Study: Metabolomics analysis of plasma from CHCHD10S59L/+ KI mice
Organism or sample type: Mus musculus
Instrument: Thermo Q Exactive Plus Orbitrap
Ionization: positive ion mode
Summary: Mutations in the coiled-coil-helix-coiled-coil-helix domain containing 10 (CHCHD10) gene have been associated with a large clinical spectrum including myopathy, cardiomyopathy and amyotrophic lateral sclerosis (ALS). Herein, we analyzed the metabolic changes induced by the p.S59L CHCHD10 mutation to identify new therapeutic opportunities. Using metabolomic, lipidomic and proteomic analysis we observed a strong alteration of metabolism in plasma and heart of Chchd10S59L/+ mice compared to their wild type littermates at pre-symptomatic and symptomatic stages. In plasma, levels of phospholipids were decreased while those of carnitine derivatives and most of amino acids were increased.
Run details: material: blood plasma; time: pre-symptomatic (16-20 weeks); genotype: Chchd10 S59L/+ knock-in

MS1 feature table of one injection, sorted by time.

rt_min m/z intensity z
14.37 122.097 2.3e6 -
14.37 88.040 1.2e6 -
14.37 236.090 1.0e6 -
14.37 130.050 8.6e5 1
14.37 342.016 8.5e5 1
14.37 110.080 6.4e5 -
14.38 88.076 1.3e6 -
14.39 60.045 5.9e5 -
14.39 88.040 1.2e6 -
14.39 112.076 6.0e5 -
14.40 115.087 9.8e5 -
14.40 74.061 7.8e5 -
14.40 61.041 6.8e5 -
14.41 133.098 3.1e6 -
14.41 132.066 2.7e6 -
14.41 70.066 1.1e6 -
14.41 162.113 5.6e5 -
14.42 115.087 9.6e5 -
14.43 88.040 1.2e6 -
14.43 173.092 9.1e5 -
14.44 102.055 2.0e6 -
14.44 189.135 1.0e6 -
14.44 132.066 2.8e6 -
14.44 69.046 5.1e5 -
14.46 86.061 8.3e5 -
14.46 88.076 1.2e6 1
14.47 132.066 2.5e6 -
14.47 60.045 4.8e5 -
14.48 132.102 1.3e6 -
14.48 72.082 4.8e5 -
14.49 83.061 1.8e6 -
14.49 144.066 1.3e6 -
14.51 132.066 2.5e6 -
14.51 61.041 6.5e5 -
14.52 102.055 2.1e6 -
14.53 86.061 9.3e5 -
14.53 132.066 2.5e6 -
14.54 102.055 2.0e6 -
14.56 102.055 1.9e6 -
14.56 88.076 1.3e6 -
14.56 426.154 1.1e6 1
14.56 74.097 6.0e5 -
14.56 119.082 5.1e5 -
14.57 102.055 1.9e6 -
14.57 117.074 8.6e5 1
14.57 523.856 4.9e5 1
14.58 109.077 7.7e5 -
14.58 463.136 6.9e5 1
14.58 205.155 5.7e5 -
14.58 61.041 7.7e5 -
14.58 291.156 6.1e5 -
14.59 558.795 5.7e5 1
14.59 282.280 4.8e5 -
14.60 205.119 8.7e5 -
14.61 106.087 1.7e6 -
14.61 61.041 6.8e5 -
14.62 88.040 1.0e6 -
14.63 74.061 7.5e5 -
14.63 132.066 2.3e6 -
14.64 83.061 1.7e6 -
14.64 203.139 1.3e6 -
14.64 88.076 1.2e6 1
14.64 74.097 6.4e5 -
14.65 88.040 1.1e6 -
14.65 134.045 9.7e5 -
14.66 112.979 1.1e6 -
14.66 351.160 8.4e5 1
14.67 456.200 1.5e6 -
14.67 88.040 9.6e5 -
14.68 122.097 2.1e6 -
14.69 256.095 3.1e6 1
14.70 221.150 1.2e6 1
14.70 471.219 1.0e6 1
14.71 60.045 5.5e5 -
14.71 129.103 1.6e6 -
14.71 70.066 7.9e5 -
14.71 148.110 6.2e5 -
14.71 85.085 5.4e5 -
14.72 296.154 8.2e5 -
14.74 112.076 8.8e5 -
14.74 132.066 2.0e6 -
14.74 61.041 7.5e5 -
14.75 88.040 8.2e5 -
14.76 88.076 1.2e6 1
14.76 72.082 5.7e5 -
14.78 102.055 1.7e6 -
14.78 88.040 9.2e5 -
14.78 316.729 1.2e6 2
14.78 293.047 6.2e5 -
14.79 245.077 4.9e5 -
14.80 132.066 2.4e6 -
14.80 130.050 5.8e5 -
14.81 291.130 5.0e5 -
14.82 122.097 2.1e6 -
14.82 175.144 8.0e5 1
14.82 61.040 7.3e5 -
14.83 203.140 1.1e6 1
14.83 112.076 9.4e5 -
14.84 492.116 1.3e6 -
14.85 638.222 5.4e5 1
14.85 129.103 3.1e6 -
14.85 477.151 2.5e6 -
14.85 148.110 1.2e6 -
14.85 439.205 1.2e6 1
14.85 226.087 4.8e5 -
14.86 101.108 7.6e5 -
14.86 102.092 5.9e5 -
14.87 132.066 1.6e6 -
14.87 133.097 7.2e5 -
14.87 231.066 2.4e6 -
14.88 109.076 8.1e5 -
14.88 88.040 7.6e5 -
14.88 769.244 6.0e5 -
14.88 60.045 5.8e5 -
14.89 125.091 6.4e5 -
14.90 88.040 7.9e5 -
14.90 204.135 6.1e5 -
14.91 347.016 1.3e6 -
14.92 122.097 2.1e6 -
14.92 61.041 7.5e5 -
14.93 88.076 1.2e6 -
14.94 83.061 1.7e6 -
14.94 109.077 1.7e6 -
14.94 88.040 9.7e5 -
14.94 132.066 2.8e6 -
14.95 102.055 1.7e6 -
14.95 60.045 4.9e5 -
14.95 171.090 7.5e5 1
14.96 427.096 2.9e6 -
14.97 86.061 8.8e5 -
14.97 130.050 4.9e5 -
14.98 132.066 3.1e6 -
14.98 83.061 2.1e6 -
14.98 102.055 1.7e6 -
14.99 128.071 2.5e6 -
14.99 236.090 5.8e5 -
14.99 88.040 8.0e5 -
15.00 102.055 1.6e6 -
15.00 350.157 1.6e6 -
15.00 256.093 1.5e6 -
15.00 133.098 7.7e5 -
15.00 109.077 1.3e6 -
15.00 249.109 1.2e6 -
15.00 60.045 6.4e5 -
15.01 61.041 6.8e5 -
15.01 70.066 4.9e5 -
15.02 293.047 7.5e5 -
15.02 88.040 8.6e5 -
15.03 132.066 3.0e6 -
15.03 331.162 7.8e5 -
15.03 61.041 7.3e5 -
15.03 102.055 1.5e6 -
15.03 83.061 1.5e6 -
15.03 412.138 9.8e5 -
15.05 74.061 6.9e5 -
15.05 205.082 2.3e6 -
15.05 288.156 1.2e6 1
15.05 237.097 9.0e5 -
15.05 88.040 8.4e5 -
15.05 61.041 7.2e5 -
15.07 158.081 1.4e6 -
15.07 70.066 5.1e5 -
15.08 273.145 5.6e5 -
15.08 106.087 1.6e6 -
15.08 88.040 7.0e5 -
15.08 204.148 5.1e5 -
15.09 83.061 1.3e6 -
15.09 360.250 8.2e5 -
15.09 74.097 5.4e5 -
15.09 70.066 5.0e5 -
15.09 74.061 6.4e5 -
15.10 122.097 2.2e6 -
15.10 74.097 6.1e5 -
15.10 132.066 2.6e6 -
15.10 102.055 1.9e6 -
15.10 83.061 1.9e6 -
15.11 88.076 1.2e6 -
15.11 88.040 8.4e5 -
15.11 276.193 5.5e5 -
15.11 430.185 1.1e6 -
15.11 60.045 5.7e5 -
15.12 260.172 1.2e6 -
15.13 83.061 1.5e6 -
15.13 122.097 2.2e6 -
15.14 254.078 1.3e6 1
15.14 291.156 8.0e5 -
15.14 61.041 6.4e5 -
15.14 100.076 4.8e5 -
15.14 226.084 2.3e6 -
15.15 60.045 5.0e5 -
15.17 132.066 2.5e6 -
15.17 88.040 8.1e5 -
15.19 173.092 2.5e6 -
15.19 88.076 1.1e6 1
15.19 205.119 1.8e6 -
15.19 88.040 7.4e5 -
15.20 106.087 1.7e6 -
15.21 184.170 2.9e6 1
15.21 145.097 1.1e6 1
15.21 117.074 6.3e5 -
15.22 122.097 2.0e6 -
15.22 158.154 5.6e5 -
15.22 370.074 4.9e5 -
15.22 132.066 2.6e6 -
15.22 83.061 1.7e6 -
15.22 61.041 6.7e5 -
15.23 88.040 8.6e5 -
15.23 193.107 5.0e5 -
15.24 112.979 1.4e6 -
15.25 147.113 2.2e6 -
15.25 112.076 6.6e5 -
15.26 442.185 8.3e5 1
15.27 60.045 4.9e5 -
15.28 147.113 2.0e6 -
15.28 124.087 1.7e6 -
15.29 330.132 1.2e6 1
15.29 88.040 7.7e5 -
15.30 106.087 1.8e6 -
15.30 88.076 1.1e6 -
15.30 61.041 6.9e5 -
15.31 83.061 1.5e6 -
15.31 184.108 8.2e5 -
15.31 122.097 2.3e6 -
15.31 323.182 1.1e6 -
15.31 72.082 6.7e5 -
15.31 74.097 6.2e5 -
15.31 375.152 5.6e5 -
15.32 430.185 6.1e5 -
15.34 286.104 5.2e5 -
15.34 304.162 1.3e6 1
15.35 106.087 1.4e6 -
15.35 72.082 7.8e5 -
15.35 88.040 7.3e5 -
15.36 131.082 1.8e6 1
15.38 131.082 2.6e6 -
15.38 507.126 1.8e6 1
15.38 178.085 1.2e6 -
15.38 261.040 9.0e5 -
15.38 215.034 7.7e5 -
15.39 233.045 8.1e5 -
15.39 88.040 6.9e5 -
15.40 190.091 7.2e5 -
15.40 256.061 9.9e5 -
15.41 132.066 2.8e6 -
15.41 61.041 7.1e5 -
15.41 273.040 5.4e5 -
15.41 72.082 9.1e5 -
15.42 83.061 1.8e6 1
15.43 132.066 3.5e6 -
15.43 334.162 1.1e6 -
15.43 88.076 1.2e6 -
15.44 88.040 6.9e5 -
15.46 293.230 5.2e5 -
15.46 88.040 8.0e5 -
15.46 61.041 7.3e5 -
15.46 103.124 5.3e5 -
15.47 86.061 9.4e5 -
15.47 60.045 5.3e5 -
15.47 149.024 5.2e5 -
15.49 84.081 1.0e6 -
15.51 88.040 8.4e5 -
15.51 61.041 7.6e5 -
15.51 74.097 5.2e5 -
15.52 122.097 2.1e6 -
15.53 106.087 1.6e6 -
15.53 83.061 1.5e6 -
15.54 293.229 7.1e5 -
15.56 159.077 8.3e5 -
15.56 112.979 2.0e6 -
15.57 88.040 7.5e5 -
15.57 98.097 6.9e5 -
15.58 61.041 7.5e5 -
15.58 60.045 4.9e5 -
15.59 144.102 8.4e5 -
15.59 100.076 5.9e5 -
15.59 83.061 1.2e6 -
15.59 88.040 8.5e5 -
15.59 292.966 7.6e5 -
15.60 102.055 3.0e6 -
15.61 86.061 9.8e5 -
15.62 83.061 1.5e6 1
15.62 61.041 7.4e5 -
15.63 74.061 8.0e5 -
15.63 90.527 5.6e5 -
15.64 122.097 2.2e6 -
15.64 88.040 7.3e5 -
15.64 60.045 4.9e5 -
15.65 225.124 1.0e6 -
15.65 159.077 7.5e5 -
15.65 293.230 7.5e5 -
15.66 83.061 1.4e6 -
15.67 111.040 7.2e5 -
15.68 90.527 6.8e5 -
15.68 676.049 7.0e5 -
15.69 102.055 3.1e6 -
15.70 106.087 1.7e6 -
15.70 171.006 9.7e5 -
15.71 256.095 2.1e6 -
15.71 292.967 9.2e5 -
15.71 371.076 8.1e5 -
15.71 99.532 7.7e5 -
15.72 114.055 1.3e6 -
15.73 404.176 2.0e6 1
15.73 88.040 7.3e5 -
15.73 456.025 4.8e5 -
15.74 60.045 5.8e5 -
15.74 74.061 8.0e5 -
15.75 349.056 2.0e6 -
15.75 273.956 1.2e6 -
15.75 333.051 1.0e6 -
15.75 604.445 7.9e5 1
15.75 372.072 2.1e6 1
15.75 414.998 1.8e6 -
15.75 83.061 1.6e6 1
15.75 296.972 9.8e5 -
15.75 102.034 6.4e5 -
15.75 86.061 1.1e6 -
15.75 302.726 1.1e6 2
15.75 350.019 1.0e6 -
15.76 247.093 2.3e6 -
15.76 214.918 2.1e6 -
15.76 433.009 2.0e6 -
15.76 496.065 2.0e6 -
15.76 161.064 1.4e6 -
15.76 662.088 9.3e5 -
15.76 287.056 7.2e5 -
15.76 359.024 7.9e5 -
15.77 158.081 1.4e6 -
15.77 335.038 1.3e6 -
15.77 638.102 6.8e5 -
15.77 250.939 4.9e5 -
15.77 613.161 7.0e5 -
15.78 168.016 2.0e6 -
15.78 126.990 8.9e5 -
15.78 88.040 8.5e5 -
15.79 112.979 3.2e6 -
15.79 128.071 1.9e6 -
15.79 255.945 1.7e6 -
15.79 144.066 1.5e6 -
15.79 154.005 1.4e6 -
15.79 86.061 1.1e6 -
15.79 99.532 1.0e6 -
15.79 114.092 7.8e5 -
15.79 129.980 6.8e5 -
15.79 515.038 6.8e5 -
15.79 186.540 4.8e5 -
15.80 175.032 8.0e5 -
15.80 71.953 7.0e5 -
15.80 112.076 6.8e5 -
15.80 232.929 1.2e6 -
15.80 148.116 7.5e5 -
15.80 307.084 6.7e5 -
15.81 83.061 1.4e6 -
15.81 347.014 1.1e6 1
15.81 496.567 6.1e5 -
15.81 88.040 6.6e5 -
15.81 60.045 6.1e5 -
15.82 112.979 2.6e6 -
15.83 72.082 1.1e6 -
15.84 83.061 1.4e6 -
15.85 331.054 1.6e6 1
15.85 292.966 7.9e5 -
15.86 122.097 2.2e6 -
15.86 74.061 7.7e5 -
15.86 126.103 6.2e5 -
15.87 72.082 1.2e6 -
15.89 72.082 1.3e6 -
15.89 61.041 7.1e5 -
15.89 293.231 6.1e5 -
15.89 88.040 6.4e5 -
15.90 86.061 8.4e5 -
15.90 103.124 5.7e5 -
15.92 88.040 6.1e5 -
15.92 74.061 7.3e5 -
15.93 258.111 1.0e6 1
15.94 60.045 5.4e5 -
15.95 88.076 1.1e6 -
15.95 74.061 6.9e5 -
15.95 61.041 6.6e5 -
15.97 72.082 1.6e6 -
15.98 102.056 1.8e6 -
15.98 88.040 5.8e5 -
15.99 74.097 6.3e5 -
15.99 114.092 6.3e5 -
16.01 61.041 6.7e5 -
16.01 286.104 4.9e5 -
16.01 88.040 5.3e5 -
16.03 276.156 1.2e6 -
16.03 604.445 6.2e5 1
16.03 288.156 5.0e5 -
16.04 302.726 6.9e5 1
16.04 148.116 8.6e5 -
16.05 74.097 6.8e5 -
16.06 414.154 5.4e5 1
16.07 88.040 5.0e5 -
16.08 61.041 6.6e5 -
16.10 227.114 1.4e6 1
16.12 61.041 6.7e5 -
16.14 132.066 9.2e5 -
16.14 112.076 5.7e5 -
